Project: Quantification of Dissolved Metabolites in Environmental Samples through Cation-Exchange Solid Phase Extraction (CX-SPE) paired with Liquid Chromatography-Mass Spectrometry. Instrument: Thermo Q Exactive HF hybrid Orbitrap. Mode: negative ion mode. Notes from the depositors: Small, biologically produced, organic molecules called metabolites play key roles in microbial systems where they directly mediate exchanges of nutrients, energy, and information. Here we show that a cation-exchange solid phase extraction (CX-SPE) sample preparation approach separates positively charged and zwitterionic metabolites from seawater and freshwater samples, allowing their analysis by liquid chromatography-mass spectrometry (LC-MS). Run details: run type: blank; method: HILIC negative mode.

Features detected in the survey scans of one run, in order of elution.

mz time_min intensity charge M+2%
212.236 3.83 7.6e4 - -
61.027 3.83 7.1e4 - -
95.028 3.83 4.2e4 - -
175.062 3.84 2.4e5 - -
172.062 3.84 1.9e5 - -
216.089 3.84 1.4e5 - -
188.057 3.84 1.0e5 - -
150.030 3.84 6.3e4 - -
147.031 3.84 5.6e4 - -
252.100 3.84 4.8e4 - -
240.089 3.84 4.2e4 - -
126.030 3.84 4.1e4 - -
116.034 3.84 3.9e4 - -
158.035 3.84 3.7e4 - -
61.017 3.86 2.7e5 - -
78.973 3.86 7.4e4 - -
174.954 3.86 7.2e4 - -
249.970 3.88 1.6e5 - -
194.076 3.88 1.4e5 - -
167.053 3.88 1.3e5 - -
473.283 3.88 9.9e4 - -
95.984 3.88 5.0e4 - -
94.962 3.88 4.1e4 - -
208.934 3.89 2.5e5 - -
286.912 3.89 1.3e5 - -
232.925 3.89 1.3e5 - -
210.932 3.89 1.0e5 - -
258.922 3.89 7.4e4 - -
61.004 3.89 3.8e4 - -
127.075 3.89 3.6e4 - -
61.027 3.91 7.5e4 - -
198.954 3.91 5.4e4 - -
155.946 3.91 4.9e4 - -
144.975 3.91 4.7e4 - -
187.098 3.91 4.6e4 - -
471.943 3.91 4.1e4 - -
61.116 3.92 1.4e5 - -
117.019 3.92 5.9e4 - -
170.082 3.94 4.3e4 - -
76.003 3.95 5.8e4 - -
420.170 3.97 4.4e4 - -
139.937 3.97 3.7e4 - -
101.060 4.00 1.4e5 - -
94.004 4.00 4.2e4 - -
147.031 4.00 3.5e4 - -
178.073 4.00 3.5e4 - -
122.035 4.02 2.8e5 - -
138.066 4.02 2.5e5 - -
177.078 4.02 2.2e5 - -
108.056 4.02 2.2e5 - -
108.019 4.02 1.9e5 - -
134.071 4.02 1.5e5 - -
123.067 4.02 1.4e5 - -
121.040 4.02 1.3e5 - -
109.051 4.02 7.7e4 - -
108.995 4.02 5.3e4 - -
146.046 4.02 5.1e4 - -
242.105 4.02 4.8e4 - -
149.083 4.02 4.7e4 - -
230.105 4.02 4.2e4 - -
134.059 4.02 4.0e4 - -
187.073 4.02 3.7e4 - -
227.077 4.03 5.4e4 - -
211.074 4.03 4.9e4 - -
255.100 4.03 3.7e4 - -
326.115 4.06 4.8e4 - -
91.039 4.08 5.2e4 - -
379.138 4.08 4.4e4 - -
247.061 4.08 3.7e4 - -
61.998 4.10 5.6e4 - -
366.035 4.10 3.8e4 - -
114.029 4.13 7.1e4 - -
166.014 4.13 3.9e4 - -
167.053 4.14 1.2e5 - -
61.027 4.14 6.2e4 - -
116.958 4.16 3.9e4 - -
300.980 4.17 3.9e4 - -
113.023 4.19 5.8e4 - -
61.017 4.22 2.1e5 - -
176.057 4.22 5.2e4 - -
312.172 4.22 4.8e4 - -
199.098 4.22 4.5e4 - -
228.205 4.22 4.3e4 - -
155.071 4.24 3.6e4 - -
122.035 4.25 2.5e5 - -
205.073 4.25 5.0e4 - -
121.059 4.25 4.9e4 - -
211.074 4.25 3.5e4 - -
61.998 4.27 7.8e4 - -
227.074 4.27 5.5e4 - -
127.075 4.27 3.9e4 - -
386.182 4.27 3.6e4 - -
117.018 4.30 4.5e4 - -
230.105 4.32 5.9e4 - -
200.057 4.32 4.6e4 - -
170.082 4.36 3.9e4 - -
156.944 4.36 3.7e4 - -
95.984 4.36 3.6e4 - -
209.934 4.39 3.9e4 - -
88.039 4.41 4.6e4 - -
